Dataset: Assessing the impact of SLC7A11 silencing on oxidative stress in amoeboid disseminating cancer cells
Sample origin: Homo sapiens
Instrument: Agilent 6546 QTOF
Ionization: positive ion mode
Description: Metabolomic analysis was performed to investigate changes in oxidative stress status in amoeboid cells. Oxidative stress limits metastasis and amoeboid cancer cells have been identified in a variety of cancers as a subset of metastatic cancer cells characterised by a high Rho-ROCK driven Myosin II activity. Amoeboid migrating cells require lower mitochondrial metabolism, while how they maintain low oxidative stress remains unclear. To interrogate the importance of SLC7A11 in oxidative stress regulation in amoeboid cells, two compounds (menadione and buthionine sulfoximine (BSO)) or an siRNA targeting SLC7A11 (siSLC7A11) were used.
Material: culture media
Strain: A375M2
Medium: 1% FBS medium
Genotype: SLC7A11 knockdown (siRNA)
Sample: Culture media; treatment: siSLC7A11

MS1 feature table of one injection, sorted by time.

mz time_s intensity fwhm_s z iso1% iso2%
374.902 442 6.0e3 8 - - -
157.096 443 3.3e4 5 - - -
155.080 443 2.6e4 22 - - -
239.032 443 2.0e4 21 1 17 -
245.147 443 2.0e4 8 1 16 -
139.085 443 1.6e4 24 - - -
439.110 443 1.6e4 5 - - -
634.983 443 1.5e4 6 - - -
443.043 443 1.2e4 21 1 27 23
414.995 443 1.1e4 7 - - -
200.119 443 1.1e4 13 - - -
505.160 443 1.0e4 11 - - -
378.174 443 9.7e3 9 - - -
496.967 443 9.6e3 7 - - -
703.126 443 8.3e3 5 - - -
656.962 443 8.0e3 7 - - -
185.091 443 7.9e3 7 - - -
566.841 443 7.8e3 18 - - -
527.162 443 6.1e3 7 - - -
217.117 444 1.4e4 15 - - -
149.047 444 1.3e4 5 - - -
150.054 444 1.1e4 9 - - -
313.093 444 7.2e3 13 - - -
165.027 445 4.0e4 6 - - -
118.016 445 3.3e4 5 - - -
109.004 445 2.0e4 6 - - -
465.966 445 1.4e4 5 - - -
182.056 445 1.2e4 8 - - -
205.047 445 8.9e3 7 - - -
337.146 445 7.4e3 11 - - -
536.068 445 7.3e3 5 - - -
159.042 445 6.8e3 5 - - -
152.055 446 2.7e4 7 - - -
291.099 446 1.9e4 13 - - -
204.047 446 1.7e4 10 - - -
684.196 446 1.2e4 8 1 23 -
320.094 446 1.1e4 9 - - -
297.099 446 7.5e3 9 - - -
158.034 447 4.2e4 13 - - -
249.079 447 1.9e4 22 - - -
151.060 447 1.5e4 9 - - -
525.129 447 1.4e4 6 1 33 -
504.210 447 1.2e4 7 - - -
279.063 447 9.1e3 6 - - -
279.072 447 8.9e3 6 - - -
174.020 447 6.4e3 9 - - -
509.157 447 6.2e3 7 - - -
291.036 448 3.3e4 12 1 16 -
184.050 448 2.7e4 14 - - -
616.253 448 1.4e4 7 1 34 -
211.142 448 9.7e3 8 - - -
157.080 448 6.6e3 4 - - -
127.060 449 4.2e4 18 - - -
531.085 449 4.2e4 6 1 25 12
160.021 449 3.1e4 8 - - -
194.102 449 2.4e4 6 - - -
707.048 449 2.2e4 6 1 27 15
445.005 449 1.5e4 11 1 30 34
515.110 449 1.5e4 7 1 34 28
122.026 449 1.4e4 10 - - -
156.010 449 1.4e4 8 - - -
184.005 449 1.3e4 10 - - -
229.062 449 1.2e4 8 - - -
493.139 449 1.2e4 7 1 31 -
130.031 449 1.0e4 8 - - -
271.051 449 9.7e3 9 - - -
240.082 449 9.2e3 12 - - -
160.030 449 8.8e3 8 - - -
777.150 449 8.0e3 6 - - -
317.070 449 7.6e3 7 - - -
729.024 449 7.5e3 7 - - -
418.189 449 7.5e3 5 - - -
147.077 449 7.4e3 7 - - -
446.995 449 7.0e3 11 - - -
250.072 449 6.9e3 9 - - -
744.993 449 6.8e3 10 - - -
733.080 449 6.7e3 4 - - -
466.994 449 6.6e3 10 - - -
638.233 449 6.3e3 6 - - -
222.069 449 5.9e3 7 - - -
232.076 450 4.0e4 6 1 23 -
273.106 450 3.8e4 6 1 12 11
197.988 450 3.2e4 13 1 10 -
487.015 450 2.0e4 7 - - -
636.944 450 1.8e4 11 - - -
557.118 450 1.5e4 5 1 29 -
174.056 450 1.4e4 10 - - -
199.096 450 1.3e4 4 - - -
498.929 450 1.1e4 12 - - -
140.999 450 1.1e4 8 - - -
156.047 450 8.3e3 19 - - -
182.011 450 8.0e3 12 - - -
132.010 450 7.6e3 9 - - -
658.923 450 7.6e3 11 - - -
283.101 450 7.6e3 8 - - -
138.984 450 7.0e3 18 - - -
553.067 450 6.3e3 9 - - -
398.200 450 6.2e3 8 - - -
245.084 450 6.1e3 6 - - -
137.045 451 4.4e4 8 - - -
305.083 451 4.1e4 6 1 19 -
729.301 451 3.2e4 7 1 43 10
262.114 451 2.3e4 5 - - -
391.114 451 2.0e4 16 - - -
409.124 451 1.8e4 16 1 23 -
482.962 451 1.6e4 13 - - -
675.291 451 1.5e4 4 - - -
389.104 451 1.4e4 8 - - -
301.081 451 1.2e4 13 - - -
116.070 451 1.1e4 12 - - -
311.053 451 9.6e3 6 - - -
658.239 451 9.4e3 5 - - -
311.118 451 7.1e3 16 - - -
154.046 451 6.4e3 11 - - -
392.118 452 3.7e4 9 1 18 9
367.123 452 1.3e4 10 - - -
198.939 452 1.2e4 18 - - -
261.093 452 1.2e4 9 - - -
681.253 452 9.5e3 5 - - -
431.106 452 9.2e3 9 - - -
338.107 452 6.1e3 6 - - -
118.919 453 4.5e4 10 - - -
239.112 453 3.2e4 11 1 11 -
404.167 453 2.3e4 6 - - -
236.898 453 2.1e4 8 - - -
169.096 453 2.0e4 14 - - -
253.116 453 1.5e4 11 - - -
426.149 453 1.5e4 7 - - -
152.069 453 1.0e4 10 - - -
134.058 453 8.2e3 6 - - -
133.063 453 7.4e3 9 - - -
374.904 453 7.2e3 4 - - -
218.888 453 6.8e3 15 - - -
156.101 453 6.5e3 12 - - -
336.088 453 6.3e3 9 - - -
308.581 453 6.2e3 5 - - -
249.119 453 6.1e3 4 - - -
109.942 453 6.0e3 17 - - -
158.959 454 4.0e4 9 - - -
390.879 454 2.8e4 21 - - -
122.095 454 2.7e4 9 - - -
167.091 454 2.5e4 7 - - -
176.970 454 2.2e4 8 - - -
826.214 454 2.0e4 7 1 43 17
402.621 454 1.7e4 6 - - -
116.940 454 1.7e4 11 - - -
428.825 454 1.3e4 8 - - -
298.868 454 1.1e4 18 - - -
180.929 454 9.3e3 20 - - -
421.595 454 9.2e3 5 - - -
218.938 454 9.0e3 22 - - -
105.069 454 8.1e3 6 - - -
246.932 454 8.1e3 20 - - -
842.180 454 7.3e3 5 - - -
1018.141 454 6.5e3 6 - - -
550.145 454 6.4e3 6 - - -
269.109 454 6.4e3 8 - - -
277.077 455 3.3e4 9 1 21 -
115.053 455 2.7e4 7 1 15 -
183.111 455 1.8e4 21 - - -
102.925 455 1.7e4 18 - - -
142.064 455 1.6e4 7 - - -
343.091 455 1.2e4 9 - - -
198.072 455 1.1e4 5 - - -
132.044 455 8.0e3 6 - - -
266.071 455 7.9e3 4 - - -
557.246 455 6.9e3 7 - - -
315.100 455 6.3e3 6 - - -
237.132 455 6.2e3 8 - - -
132.080 456 4.3e4 5 1 13 -
144.047 456 3.6e4 5 - - -
279.089 456 2.8e4 5 - - -
143.072 456 2.5e4 5 - - -
117.056 456 2.4e4 5 - - -
113.028 456 2.3e4 5 - - -
360.124 456 1.1e4 6 - - -
358.194 456 8.2e3 6 - - -
103.053 456 7.1e3 5 - - -
190.015 456 6.8e3 11 - - -
569.158 456 6.2e3 9 - - -
218.079 457 2.1e4 4 - - -
235.073 457 2.0e4 7 - - -
112.075 457 1.2e4 11 - - -
328.078 457 1.1e4 8 - - -
521.007 457 1.1e4 4 - - -
243.132 457 9.6e3 5 - - -
215.137 457 9.1e3 13 - - -
144.064 457 6.9e3 20 - - -
245.098 457 6.2e3 9 - - -
160.041 458 2.2e4 11 1 14 -
114.000 458 1.2e4 11 - - -
129.995 458 1.1e4 8 - - -
229.153 458 1.0e4 14 - - -
635.170 458 7.5e3 4 - - -
225.122 458 7.1e3 6 - - -
260.088 459 3.3e4 10 - - -
289.087 459 2.8e4 8 - - -
131.037 459 2.6e4 9 - - -
148.063 459 2.2e4 10 - - -
202.080 459 2.0e4 6 - - -
262.040 459 1.9e4 10 - - -
1525.356 459 1.4e4 10 1 59 43
289.070 459 1.4e4 7 - - -
214.072 459 1.3e4 12 - - -
172.041 459 1.2e4 7 - - -
101.055 459 1.1e4 10 - - -
262.076 459 1.1e4 9 - - -
304.094 459 1.0e4 6 1 33 -
261.073 459 9.8e3 9 - - -
112.021 459 8.8e3 14 - - -
127.049 459 6.3e3 8 - - -
276.142 460 4.0e4 5 - - -
684.184 460 3.8e4 6 1 30 15
247.127 460 3.2e4 4 - - -
339.123 460 2.3e4 9 - - -
556.131 460 1.8e4 12 - - -
118.085 460 1.7e4 6 - - -
486.239 460 1.5e4 13 - - -
920.171 460 1.1e4 13 1 40 -
112.049 460 1.0e4 8 - - -
184.095 460 1.0e4 5 - - -
170.026 460 9.6e3 12 - - -
356.088 460 8.6e3 13 - - -
199.052 460 7.5e3 4 - - -
154.060 460 7.4e3 8 - - -
402.151 460 7.0e3 11 - - -
133.052 461 2.4e4 12 - - -
279.568 461 2.2e4 12 2 19 -
1509.389 461 2.0e4 10 1 60 37
333.590 461 1.8e4 12 2 33 -
364.095 461 1.7e4 12 2 39 -
294.066 461 1.4e4 12 - - -
278.068 461 1.1e4 11 - - -
367.064 461 1.1e4 10 - - -
1663.371 461 1.1e4 10 1 59 46
324.116 461 1.0e4 10 - - -
318.090 461 7.3e3 8 - - -
136.038 461 6.8e3 12 - - -
285.084 461 6.1e3 11 - - -
537.132 462 4.6e4 11 1 25 13
341.092 462 4.4e4 12 2 29 -
102.054 462 3.6e4 12 - - -
384.091 462 3.4e4 11 - - -
231.042 462 3.2e4 8 - - -
270.056 462 3.1e4 12 2 26 -
741.205 462 2.8e4 9 1 46 -
247.053 462 2.6e4 11 2 24 -
1487.911 462 2.6e4 6 2 280 -
509.137 462 2.1e4 12 1 25 -
165.024 462 2.1e4 11 - - -
140.015 462 2.0e4 11 - - -
145.052 462 1.8e4 12 - - -
301.572 462 1.7e4 13 2 63 -
309.077 462 1.5e4 12 - - -
906.260 462 1.4e4 10 1 34 -
614.167 462 1.2e4 7 - - -
1486.409 462 1.1e4 9 - - -
502.203 462 9.7e3 6 - - -
478.095 462 9.4e3 12 - - -
360.076 462 9.0e3 9 - - -
118.016 462 8.8e3 9 - - -
199.070 462 8.7e3 31 - - -
321.059 462 8.1e3 11 - - -
342.056 462 7.8e3 15 - - -
1575.390 462 7.8e3 8 2 104 -
212.007 462 7.2e3 10 - - -
310.588 462 7.2e3 11 - - -
1491.408 462 6.9e3 8 - - -
1134.783 462 6.6e3 6 2 77 -
349.053 462 6.4e3 10 - - -
473.094 463 2.6e4 12 - - -
110.059 463 2.5e4 14 - - -
489.119 463 1.2e4 11 - - -
214.023 463 1.2e4 10 - - -
233.057 463 1.2e4 11 - - -
363.603 463 9.2e3 10 - - -
131.992 463 8.5e3 11 - - -
185.036 463 7.9e3 11 - - -
473.111 463 7.5e3 10 - - -
1498.399 463 6.7e3 5 2 124 -
597.157 463 6.3e3 11 - - -
130.056 464 1.7e4 10 - - -
372.107 464 1.3e4 12 - - -
367.122 464 1.1e4 8 - - -
292.050 464 1.0e4 9 - - -
109.051 464 9.8e3 11 - - -
180.044 464 7.7e3 12 - - -
358.610 464 6.6e3 10 2 61 -
324.153 465 3.0e4 7 - - -
492.117 465 2.3e4 12 1 20 -
134.048 465 2.2e4 10 - - -
260.079 465 1.4e4 8 - - -
725.197 465 1.3e4 9 - - -
108.043 465 1.1e4 15 - - -
114.036 465 8.8e3 13 - - -
367.147 465 7.7e3 9 - - -
249.063 465 6.4e3 8 - - -
211.141 465 6.0e3 9 - - -
493.100 465 6.0e3 12 - - -
351.200 466 3.5e4 7 1 24 -
227.137 466 2.7e4 11 - - -
472.110 466 2.0e4 10 - - -
272.122 466 1.5e4 14 - - -
136.074 466 1.2e4 9 - - -
653.113 466 1.1e4 12 - - -
272.158 466 9.3e3 7 - - -
418.223 466 9.2e3 8 - - -
383.593 466 8.5e3 14 - - -
267.095 466 8.2e3 5 - - -
154.085 466 7.5e3 10 - - -
474.096 466 6.5e3 10 - - -
383.068 466 6.2e3 12 - - -
310.126 467 3.9e4 9 1 25 -
942.150 467 2.3e4 15 1 31 23
273.142 467 2.3e4 12 - - -
289.076 467 2.1e4 5 - - -
330.163 467 1.9e4 6 - - -
765.188 467 1.7e4 14 - - -
168.064 467 1.6e4 7 - - -
269.563 467 1.1e4 10 2 44 -
327.060 467 1.0e4 13 - - -
133.030 467 9.3e3 5 - - -
1134.080 467 9.3e3 8 1 32 -
944.133 467 9.0e3 14 - - -
188.090 467 7.9e3 5 - - -
360.068 467 7.5e3 8 - - -
294.104 468 2.6e4 8 1 15 -
279.098 468 2.6e4 5 - - -
411.184 468 2.4e4 8 1 24 -
155.080 468 2.1e4 11 - - -
150.057 468 1.9e4 5 - - -
788.170 468 1.7e4 7 1 33 -
498.536 468 1.4e4 7 - - -
352.145 468 1.4e4 7 - - -
964.130 468 1.3e4 6 1 53 -
980.096 468 1.2e4 7 1 49 31
996.065 468 9.1e3 7 - - -
410.554 468 7.9e3 7 - - -
804.135 468 7.6e3 7 - - -
389.103 468 6.8e3 4 - - -
216.067 468 6.8e3 4 - - -
611.167 468 6.4e3 5 - - -
1118.110 468 6.4e3 6 - - -
122.059 468 6.3e3 12 - - -
382.576 468 6.0e3 6 - - -
213.122 469 4.1e4 10 - - -
433.166 469 4.0e4 6 1 24 21
167.080 469 3.5e4 11 - - -
295.125 469 3.1e4 7 1 16 -
452.134 469 2.1e4 6 - - -
153.101 469 1.7e4 10 - - -
264.119 469 8.5e3 8 - - -
1156.057 469 7.0e3 6 - - -
315.142 469 6.4e3 5 - - -
152.069 469 6.3e3 7 - - -
277.077 470 3.5e4 9 1 15 -
169.132 470 3.2e4 9 1 13 -
390.879 470 3.0e4 7 - - -
426.101 470 2.4e4 5 - - -
176.970 470 2.0e4 8 - - -
384.112 470 1.8e4 4 - - -
102.925 470 1.6e4 6 - - -
477.107 470 1.2e4 4 - - -
302.194 470 1.1e4 4 - - -
198.072 470 8.2e3 4 - - -
246.932 470 7.6e3 5 - - -
140.949 470 7.4e3 8 - - -
374.902 470 7.1e3 6 - - -
361.107 470 7.0e3 4 - - -
293.042 470 6.8e3 9 - - -
325.069 470 6.5e3 5 - - -
252.071 470 6.4e3 4 - - -
273.057 471 3.6e4 6 - - -
122.070 471 2.7e4 6 - - -
236.898 471 2.1e4 6 - - -
116.940 471 2.0e4 6 - - -
198.939 471 1.4e4 6 - - -
428.825 471 1.4e4 6 - - -
769.051 471 1.2e4 4 - - -
168.088 471 1.1e4 4 - - -
180.928 471 1.1e4 6 - - -
186.075 471 1.0e4 6 - - -
298.868 471 9.5e3 5 - - -
279.063 471 9.4e3 5 - - -
554.141 471 8.5e3 4 - - -
671.192 471 8.4e3 4 - - -
199.052 471 8.0e3 7 - - -
503.207 471 7.3e3 4 - - -
477.005 471 7.0e3 8 - - -
218.888 471 6.5e3 5 - - -
313.137 471 6.2e3 5 - - -
137.045 472 4.1e4 9 - - -
285.080 472 3.6e4 8 1 22 -
247.085 472 3.0e4 6 1 14 -
455.025 472 2.2e4 7 1 17 -
412.860 472 1.2e4 16 - - -
334.110 472 7.8e3 5 - - -
182.080 472 7.3e3 4 - - -
214.125 472 6.2e3 7 - - -
434.842 472 6.1e3 13 - - -
